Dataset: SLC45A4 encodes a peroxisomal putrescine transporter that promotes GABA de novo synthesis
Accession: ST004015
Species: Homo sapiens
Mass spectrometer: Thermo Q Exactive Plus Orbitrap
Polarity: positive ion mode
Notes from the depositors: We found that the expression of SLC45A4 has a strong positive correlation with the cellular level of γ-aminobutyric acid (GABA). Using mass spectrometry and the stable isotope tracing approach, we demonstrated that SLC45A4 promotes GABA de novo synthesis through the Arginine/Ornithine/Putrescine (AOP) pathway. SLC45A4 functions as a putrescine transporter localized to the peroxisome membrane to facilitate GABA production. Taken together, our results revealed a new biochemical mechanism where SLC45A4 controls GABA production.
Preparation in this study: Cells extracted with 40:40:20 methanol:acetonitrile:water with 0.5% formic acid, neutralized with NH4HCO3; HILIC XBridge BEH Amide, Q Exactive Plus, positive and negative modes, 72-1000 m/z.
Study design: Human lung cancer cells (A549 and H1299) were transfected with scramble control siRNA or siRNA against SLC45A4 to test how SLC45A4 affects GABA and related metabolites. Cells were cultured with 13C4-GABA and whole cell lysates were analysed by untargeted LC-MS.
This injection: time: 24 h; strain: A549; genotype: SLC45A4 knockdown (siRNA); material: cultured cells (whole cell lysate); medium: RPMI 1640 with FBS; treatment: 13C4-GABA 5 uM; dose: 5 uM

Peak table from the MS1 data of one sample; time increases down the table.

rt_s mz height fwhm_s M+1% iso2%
410 367.000 2.6e5 6 - -
410 554.994 1.2e5 4 - -
410 492.993 1.2e5 4 - -
410 176.041 1.1e5 5 - -
410 239.977 1.1e5 22 - -
410 574.995 1.0e5 4 - -
410 471.011 9.8e4 5 - -
410 140.068 9.8e4 10 - -
410 286.942 5.0e4 4 - -
410 527.041 4.9e4 6 - -
410 371.033 4.5e4 2 - -
410 371.144 2.7e5 2 - -
410 302.040 2.2e5 5 - -
410 180.067 1.5e5 5 - -
410 556.972 1.5e5 5 - -
410 219.031 1.3e5 7 - -
410 558.952 1.2e5 6 - -
410 176.029 9.5e4 4 - -
410 265.111 7.6e4 13 - -
410 525.062 6.4e4 4 - -
410 449.003 6.2e4 4 - -
410 607.065 6.1e4 3 - -
410 213.109 6.0e4 11 - -
410 237.018 6.0e4 8 - -
410 583.103 4.5e4 2 - -
410 501.028 4.1e4 3 - -
411 142.051 2.6e5 6 - -
411 350.969 2.5e5 5 - -
411 254.086 1.8e5 6 - -
411 135.016 1.8e5 7 - -
411 501.101 1.4e5 5 - -
411 313.234 1.2e5 11 - -
411 207.028 1.2e5 10 - -
411 326.001 1.1e5 4 - -
411 453.147 9.9e4 5 - -
411 134.019 9.5e4 5 - -
411 218.025 8.6e4 6 - -
411 225.109 7.7e4 10 - -
411 336.089 7.6e4 4 - -
411 189.073 6.9e4 13 - -
411 253.080 6.5e4 5 - -
411 183.061 5.8e4 4 - -
411 78.956 5.6e4 15 - -
411 409.311 5.1e4 5 - -
411 609.043 4.3e4 3 - -
411 136.048 2.1e5 4 - -
411 153.991 1.9e5 9 - -
411 494.972 9.6e4 5 - -
411 170.032 9.3e4 4 - -
411 301.034 7.7e4 5 - -
411 343.039 7.2e4 6 - -
411 300.028 5.6e4 2 - -
411 215.110 4.9e4 6 - -
411 412.969 1.5e5 6 - -
411 145.097 8.2e4 242 - -
411 587.062 6.8e4 6 - -
412 461.035 2.4e5 13 - -
412 256.095 1.2e5 6 - -
412 328.011 1.2e5 6 - -
412 239.088 1.1e5 11 - -
412 445.057 8.5e4 4 - -
412 265.177 5.5e4 20 - -
412 332.182 5.0e4 5 - -
412 266.173 4.9e4 23 - -
412 389.008 4.8e4 3 - -
412 535.149 4.3e4 2 - -
412 443.059 2.3e5 6 - -
412 464.307 1.7e5 5 - -
412 339.074 9.3e4 6 - -
412 503.080 8.0e4 6 - -
412 467.020 6.9e4 6 - -
412 235.012 6.3e4 20 - -
412 191.166 5.7e4 2 - -
412 621.110 4.8e4 5 - -
412 478.323 2.6e5 14 25 -
412 307.005 1.4e5 7 - -
412 421.077 1.1e5 5 - -
412 232.999 9.5e4 10 - -
412 401.049 8.2e4 5 - -
412 217.019 6.5e4 4 - -
412 210.164 6.3e4 3 - -
412 411.136 5.5e4 5 - -
412 360.050 5.2e4 5 - -
412 611.023 5.0e4 4 - -
412 274.170 4.5e4 12 - -
412 423.056 4.4e4 5 - -
412 484.997 3.5e4 3 - -
413 589.041 1.1e5 7 - -
413 445.039 9.4e4 6 - -
413 235.993 9.1e4 7 - -
413 505.060 8.8e4 6 - -
413 220.046 7.9e4 7 - -
413 237.994 6.0e4 6 - -
413 450.291 5.4e4 3 - -
413 529.020 5.1e4 6 - -
413 459.090 5.0e4 5 - -
413 243.998 4.4e4 3 - -
413 178.122 3.8e4 3 - -
413 295.085 2.4e5 6 - -
413 377.088 2.0e5 6 - -
413 155.015 1.3e5 9 - -
413 591.020 1.1e5 6 - -
413 232.657 1.0e5 13 - -
413 95.107 9.0e4 5 - -
413 126.022 8.6e4 17 - -
413 107.622 8.3e4 11 - -
413 181.981 6.5e4 22 - -
413 247.140 5.5e4 7 - -
413 613.002 5.0e4 5 - -
413 381.253 4.3e4 4 - -
413 205.068 8.6e4 14 - -
413 309.096 5.6e4 10 - -
413 234.995 5.2e4 3 - -
413 380.036 3.9e4 7 - -
413 115.117 2.4e5 20 - -
413 97.084 9.3e4 8 - -
413 360.323 6.1e4 10 - -
413 623.089 5.2e4 6 - -
413 315.002 5.1e4 7 - -
414 129.139 2.3e5 20 - -
414 231.254 1.3e5 22 - -
414 115.131 1.2e5 16 - -
414 133.074 1.1e5 8 - -
414 130.123 1.0e5 15 - -
414 160.189 6.2e4 12 - -
414 115.619 4.8e4 7 - -
414 193.983 4.0e4 2 - -
414 477.107 3.7e4 4 - -
414 90.055 2.5e5 11 - -
414 215.027 2.5e5 15 - -
414 136.103 2.2e5 11 - -
414 165.138 1.0e5 13 - -
414 479.106 5.8e4 13 - -
414 157.170 4.7e4 18 - -
414 330.072 3.8e4 2 - -
414 401.206 3.3e4 5 - -
414 101.116 1.2e5 20 - -
414 211.017 7.8e4 11 - -
414 131.081 3.1e4 4 - -
415 167.657 1.5e5 11 - -
415 413.081 1.4e5 11 - -
415 290.102 9.0e4 12 - -
415 252.044 4.4e4 6 - -
415 237.088 4.4e4 8 - -
415 268.120 4.1e4 5 - -
415 495.084 1.3e5 14 - -
415 419.274 1.0e5 9 - -
415 397.104 8.5e4 16 - -
415 259.070 5.7e4 15 - -
415 177.067 5.7e4 15 - -
415 371.197 5.3e4 11 - -
415 268.030 4.8e4 7 - -
415 219.174 4.0e4 5 - -
415 80.948 3.2e4 3 - -
415 253.066 3.0e4 9 - -
415 257.099 8.1e4 19 - -
415 322.196 4.9e4 13 - -
416 193.045 8.2e4 13 - -
416 84.081 4.8e4 21 - -
416 333.197 4.1e4 9 - -
416 271.151 3.7e4 2 - -
416 200.050 3.5e4 13 - -
416 197.148 3.2e4 4 - -
416 218.094 1.5e5 16 - -
416 112.112 1.2e5 21 - -
416 134.081 6.5e4 22 - -
416 298.033 6.4e4 18 - -
416 117.066 4.5e4 4 - -
416 331.078 2.6e5 15 - -
416 455.291 2.2e5 11 26 -
416 240.076 1.7e5 16 - -
416 315.101 1.5e5 16 - -
416 296.023 5.4e4 15 - -
416 201.047 4.9e4 16 - -
416 115.136 3.8e4 6 - -
416 143.118 3.8e4 11 - -
416 348.978 3.7e4 7 - -
416 99.092 3.5e4 3 - -
416 188.195 3.4e4 11 - -
416 203.995 3.3e4 3 - -
417 275.048 1.3e5 16 - -
417 337.022 1.1e5 23 - -
417 124.112 8.9e4 24 - -
417 409.192 5.7e4 10 - -
417 91.775 1.1e5 10 - -
417 437.223 8.0e4 10 - -
417 156.077 3.7e4 5 - -
417 255.019 3.8e4 14 - -
417 224.128 3.2e4 3 - -
418 214.987 8.4e4 17 - -
418 444.379 5.4e4 8 - -
418 112.087 3.5e4 33 - -
418 234.071 1.3e5 16 - -
418 100.087 7.7e4 38 - -
418 224.018 5.4e4 21 - -
418 118.061 9.0e4 8 - -
418 241.973 3.0e4 3 - -
418 141.138 3.0e4 2 - -
419 187.191 2.7e5 24 - -
419 335.094 5.6e4 9 - -
419 320.990 3.6e4 3 - -
419 213.013 3.2e4 4 - -
419 393.296 3.1e4 4 - -
419 101.071 1.1e5 19 - -
419 145.133 3.8e4 50 - -
419 165.965 3.6e4 6 - -
419 175.180 3.3e4 3 - -
419 167.670 3.1e4 2 - -
419 233.997 2.9e4 5 - -
420 554.904 9.1e4 11 - -
420 217.110 5.2e4 6 - -
420 196.627 4.5e4 13 - -
420 215.223 4.0e4 11 - -
420 222.112 3.8e4 9 - -
420 168.052 3.6e4 14 - -
420 266.974 3.0e4 5 - -
420 571.931 8.4e4 11 - -
420 150.104 6.6e4 15 - -
420 157.133 4.4e4 50 - -
420 127.123 3.1e4 19 - -
420 158.972 5.4e4 18 - -
421 129.052 3.9e4 5 - -
421 203.995 3.2e4 16 - -
421 167.106 2.9e4 4 - -
421 157.974 7.1e4 20 - -
421 188.103 5.6e4 9 - -
421 193.116 5.1e4 9 - -
421 167.055 4.1e4 19 - -
421 140.107 3.3e4 2 - -
421 159.970 3.1e4 10 - -
422 166.054 1.6e5 21 - -
422 216.629 1.3e5 12 31 -
422 240.999 8.0e4 23 - -
422 98.072 3.3e4 2 - -
422 223.008 1.5e5 28 - -
422 160.181 7.3e4 17 - -
422 156.145 4.5e4 13 - -
422 169.133 3.2e4 51 - -
422 177.105 6.9e4 10 - -
422 168.653 5.6e4 16 - -
422 115.619 3.2e4 4 - -
422 439.041 2.9e4 7 - -
423 185.046 6.2e4 19 - -
423 227.069 5.6e4 18 - -
423 162.642 5.4e4 13 - -
423 169.157 5.3e4 16 - -
423 132.089 3.0e4 49 - -
423 204.995 2.4e5 22 - -
423 139.050 8.8e4 39 - -
423 131.082 3.1e4 43 - -
423 98.976 2.6e5 20 - -
423 201.026 1.7e5 16 - -
423 202.056 7.0e4 18 - -
423 204.016 5.8e4 19 - -
423 203.622 4.7e4 11 - -
424 155.643 2.2e5 15 - -
424 116.071 1.2e5 58 - -
424 219.017 4.6e4 11 - -
424 197.132 4.4e4 9 - -
424 226.073 4.3e4 14 - -
424 110.060 4.0e4 117 - -
424 167.670 3.7e4 5 - -
424 323.040 3.3e4 6 - -
424 333.152 3.2e4 5 - -
424 211.012 2.6e5 23 - -
424 234.613 2.3e5 12 - -
424 206.991 1.4e5 22 - -
424 196.154 1.4e5 147 - -
424 218.033 1.2e5 14 - -
424 175.001 1.2e5 19 - -
424 176.152 1.0e5 14 - -
424 194.627 9.9e4 11 - -
424 154.005 6.5e4 15 - -
424 286.942 6.4e4 25 - -
424 183.061 6.3e4 18 - -
424 139.018 4.0e4 15 - -
425 158.996 1.6e5 18 - -
425 260.044 1.1e5 14 - -
425 142.035 1.0e5 19 - -
425 373.016 6.4e4 14 - -
425 202.994 5.8e4 22 - -
425 223.058 5.6e4 13 - -
425 163.968 4.8e4 18 - -
425 489.067 3.0e4 9 - -
425 146.092 2.7e5 9 - -
425 186.043 8.2e4 16 - -
425 297.991 7.7e4 10 - -
425 143.995 7.1e4 18 - -
425 176.996 4.8e4 15 - -
425 196.623 4.6e4 6 - -
425 166.107 4.0e4 32 - -
425 407.064 3.9e4 10 - -
425 339.017 3.9e4 5 - -
425 98.060 3.0e4 45 - -
425 185.021 2.0e5 20 - -
425 106.087 1.9e5 43 - -
425 92.071 1.1e5 46 - -
425 158.165 7.7e4 33 - -
425 182.026 7.1e4 18 - -
425 112.979 3.5e4 6 - -
426 206.077 1.7e5 21 - -
426 208.990 1.1e5 16 - -
426 178.637 7.7e4 14 - -
426 125.025 4.1e4 13 - -
426 97.992 4.0e4 9 - -
426 111.056 3.3e4 52 - -
426 141.138 3.1e4 7 - -
426 338.967 7.0e4 9 - -
426 235.113 6.8e4 9 - -
426 420.970 3.4e4 18 - -
426 139.988 3.8e4 17 - -
426 160.097 3.6e4 32 - -
426 322.990 3.1e4 5 - -
426 391.087 3.0e4 8 - -
427 197.121 9.7e4 13 - -
427 74.061 8.2e4 61 - -
427 72.081 6.5e4 45 - -
427 357.038 4.9e4 11 - -
427 186.112 4.2e4 768 - -
427 455.019 3.9e4 17 - -
427 245.042 2.9e4 6 - -
428 177.007 4.5e4 11 - -
428 148.097 2.9e4 42 - -
428 159.659 2.9e4 2 - -
428 133.069 2.9e4 4 - -
429 141.066 4.4e4 45 - -
429 87.092 7.6e4 59 - -
429 156.102 5.3e4 365 - -
429 222.112 3.3e4 47 - -
430 163.116 1.2e5 9 - -
430 408.286 3.2e4 23 - -
431 416.373 7.4e4 52 - -
431 188.128 4.0e4 50 - -
431 166.086 4.8e4 686 - -
432 437.345 3.0e4 31 - -
432 89.108 8.9e4 40 - -
432 130.069 4.2e4 10 - -
432 329.243 3.3e4 33 - -
433 388.211 2.0e5 78 26 -
433 310.201 2.9e4 37 - -
433 117.087 3.1e4 41 - -
434 431.384 1.3e5 41 - -
434 436.342 1.1e5 41 - -
434 229.962 3.8e4 33 - -
434 149.013 4.1e4 41 - -
435 136.091 2.4e5 8 - -
435 181.133 3.3e4 43 - -
435 184.133 3.1e4 46 - -
435 273.253 4.9e4 37 - -
435 172.133 4.0e4 54 - -
435 411.009 3.4e4 16 - -
436 187.108 4.6e4 14 - -
436 135.085 5.1e4 9 - -
436 157.049 3.9e4 50 - -
436 138.091 3.2e4 45 - -
437 89.071 1.1e5 51 - -
437 144.102 3.4e4 41 - -
437 184.889 6.9e4 16 - -
437 184.920 3.6e4 14 - -
438 432.387 3.8e4 33 - -
438 224.881 2.9e4 11 - -
438 277.128 2.2e5 338 - -
438 343.153 2.0e5 508 - -
438 284.185 1.8e5 82 16 -
438 322.185 1.4e5 90 - -
438 232.169 3.7e4 95 - -
438 265.955 3.4e4 15 - -
438 149.060 1.7e5 98 - -
438 164.029 6.0e4 21 - -
438 234.170 3.3e4 32 - -
438 246.032 3.1e4 9 - -
439 244.190 8.9e4 129 - -
439 208.169 3.6e4 108 - -
439 228.195 2.1e5 505 15 -
439 200.201 1.0e5 111 - -
440 125.071 7.3e4 681 - -
440 198.185 4.5e4 98 - -
440 118.065 3.5e4 337 - -
440 294.154 1.6e5 339 - -
440 226.180 1.3e5 93 - -
440 259.154 3.9e4 99 - -
440 203.091 3.4e4 105 - -
441 147.080 4.2e4 45 - -
441 361.183 8.3e4 84 - -
441 247.057 6.0e4 7 - -
442 347.021 3.4e4 23 - -
443 320.988 4.5e4 23 - -
443 315.122 8.9e4 344 - -
443 194.102 3.6e4 25 - -
443 445.002 3.5e4 12 - -
443 268.963 3.1e4 17 - -
443 120.102 2.9e4 30 - -
444 228.971 5.5e4 19 - -
444 117.066 3.7e4 48 - -
444 310.974 3.4e4 15 - -
444 195.624 2.3e5 10 - -
444 123.085 5.1e4 21 - -
444 315.044 4.2e4 13 - -
445 162.907 1.5e5 38 - -
445 219.174 7.9e4 42 - -
